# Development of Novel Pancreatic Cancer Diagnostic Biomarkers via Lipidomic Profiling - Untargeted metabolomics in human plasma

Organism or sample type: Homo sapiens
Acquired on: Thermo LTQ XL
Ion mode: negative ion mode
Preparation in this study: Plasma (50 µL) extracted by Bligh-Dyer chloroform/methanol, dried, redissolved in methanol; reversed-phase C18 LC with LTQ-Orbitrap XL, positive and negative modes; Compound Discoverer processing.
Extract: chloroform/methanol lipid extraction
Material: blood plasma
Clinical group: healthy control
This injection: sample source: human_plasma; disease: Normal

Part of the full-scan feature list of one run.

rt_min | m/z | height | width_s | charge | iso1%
2.75 | 265.1 | 1.6e5 | 10 | - | -
2.82 | 233.2 | 3.2e5 | 8 | 1 | 16
2.87 | 175.0 | 1.9e5 | 85 | - | -
2.91 | 238.9 | 1.4e5 | 44 | - | -
2.91 | 170.9 | 1.3e5 | 53 | - | -
2.91 | 141.0 | 6.9e4 | 18 | - | -
2.92 | 242.9 | 8.2e4 | 39 | - | -
2.93 | 215.2 | 4.6e4 | 3 | - | -
3.02 | 321.2 | 1.5e5 | 7 | - | -
3.04 | 239.1 | 1.8e5 | 7 | - | -
3.05 | 311.2 | 8.8e4 | 11 | - | -
3.07 | 159.0 | 5.7e4 | 22 | - | -
3.07 | 306.9 | 5.0e4 | 14 | - | -
3.13 | 91.0 | 3.6e5 | 13 | - | -
3.20 | 391.3 | 5.4e6 | 6 | 1 | 26
3.20 | 427.3 | 1.2e6 | 6 | 1 | 23
3.20 | 429.3 | 3.7e5 | 6 | 1 | 22
3.20 | 459.3 | 3.3e5 | 8 | 1 | 25
3.20 | 449.3 | 2.3e5 | 8 | - | -
3.20 | 454.3 | 9.2e4 | 4 | - | -
3.28 | 325.2 | 1.1e5 | 10 | - | -
3.32 | 293.2 | 1.2e5 | 6 | - | -
3.32 | 241.2 | 7.2e4 | 2 | - | -
3.33 | 169.0 | 4.5e4 | 10 | - | -
3.35 | 250.1 | 1.0e6 | 6 | 1 | 15
3.36 | 376.2 | 6.6e4 | 2 | - | -
3.37 | 242.9 | 7.5e4 | 22 | - | -
3.38 | 113.0 | 1.2e6 | 80 | - | -
3.38 | 238.9 | 1.1e5 | 21 | - | -
3.38 | 170.9 | 9.2e4 | 20 | - | -
3.38 | 306.9 | 5.1e4 | 16 | - | -
3.44 | 313.1 | 2.8e5 | 5 | - | -
3.44 | 181.0 | 2.2e5 | 26 | - | -
3.44 | 249.0 | 1.6e5 | 24 | - | -
3.44 | 316.9 | 6.3e4 | 19 | - | -
3.45 | 323.2 | 5.7e5 | 5 | - | -
3.45 | 277.2 | 1.6e5 | 5 | - | -
3.45 | 315.1 | 1.1e5 | 4 | - | -
3.48 | 297.2 | 6.3e4 | 8 | - | -
3.49 | 339.2 | 1.0e5 | 11 | - | -
3.51 | 130.0 | 4.4e4 | 6 | - | -
3.58 | 243.2 | 6.9e4 | 18 | - | -
3.59 | 257.2 | 7.8e4 | 27 | - | -
3.63 | 449.3 | 1.4e5 | 6 | - | -
3.64 | 512.3 | 3.1e5 | 4 | 1 | 22
3.64 | 586.3 | 3.0e5 | 5 | 1 | 35
3.64 | 187.1 | 4.7e4 | 13 | - | -
3.67 | 498.3 | 6.6e4 | 3 | - | -
3.71 | 562.3 | 1.1e5 | 5 | - | -
3.71 | 170.9 | 6.9e4 | 4 | - | -
3.71 | 316.9 | 6.1e4 | 2 | - | -
3.71 | 169.0 | 5.1e4 | 16 | - | -
3.76 | 473.3 | 1.1e6 | 5 | 1 | 30
3.76 | 528.3 | 8.0e4 | 4 | - | -
3.76 | 606.3 | 5.1e4 | 2 | - | -
3.77 | 538.3 | 6.1e5 | 5 | 1 | 27
3.77 | 378.2 | 1.9e5 | 5 | - | -
3.82 | 173.1 | 1.1e5 | 63 | - | -
3.82 | 554.3 | 8.2e4 | 3 | - | -
3.82 | 271.2 | 7.7e4 | 36 | - | -
3.82 | 243.2 | 6.2e4 | 9 | - | -
3.85 | 249.1 | 1.7e5 | 5 | - | -
3.86 | 266.1 | 5.3e4 | 2 | - | -
3.89 | 612.3 | 3.3e5 | 5 | 1 | 34
3.90 | 588.3 | 5.8e5 | 5 | 1 | 31
3.90 | 524.3 | 4.1e5 | 5 | 1 | 27
3.93 | 500.3 | 2.4e5 | 5 | 1 | 27
3.94 | 295.2 | 5.4e4 | 2 | - | -
3.95 | 564.3 | 2.0e6 | 6 | 1 | 30
3.97 | 476.3 | 4.7e5 | 4 | 1 | 24
3.97 | 554.3 | 1.1e5 | 6 | - | -
3.97 | 632.3 | 5.3e4 | 4 | - | -
4.01 | 346.2 | 1.5e5 | 4 | - | -
4.04 | 379.2 | 3.9e5 | 4 | 1 | 15
4.04 | 530.3 | 1.3e5 | 14 | - | -
4.04 | 333.2 | 9.7e4 | 4 | - | -
4.04 | 608.3 | 8.4e4 | 7 | - | -
4.07 | 113.0 | 6.0e5 | 4 | - | -
4.07 | 257.2 | 5.4e4 | 4 | - | -
4.07 | 187.1 | 4.4e4 | 2 | - | -
4.08 | 285.2 | 8.0e4 | 34 | - | -
4.08 | 181.0 | 7.8e4 | 4 | - | -
4.08 | 145.1 | 3.7e4 | 4 | - | -
4.09 | 590.3 | 1.6e5 | 3 | - | -
4.10 | 566.3 | 1.5e5 | 4 | - | -
4.15 | 540.3 | 3.6e6 | 7 | 1 | 28
4.15 | 103.0 | 7.5e4 | 3 | - | -
4.15 | 480.3 | 4.9e4 | 5 | - | -
4.15 | 233.2 | 3.4e4 | 4 | - | -
4.15 | 115.2 | 3.1e4 | 3 | - | -
4.16 | 155.0 | 4.0e4 | 6 | - | -
4.18 | 452.3 | 3.2e5 | 5 | 1 | 21
4.22 | 339.2 | 2.1e5 | 4 | 1 | 27
4.24 | 566.3 | 1.9e6 | 5 | 1 | 31
4.24 | 297.2 | 1.2e5 | 5 | - | -
4.24 | 556.3 | 9.3e4 | 5 | - | -
4.24 | 634.3 | 6.8e4 | 5 | - | -
4.25 | 478.3 | 1.9e5 | 4 | - | -
4.27 | 301.2 | 2.7e5 | 4 | 1 | 20
4.29 | 313.2 | 1.2e5 | 4 | - | -
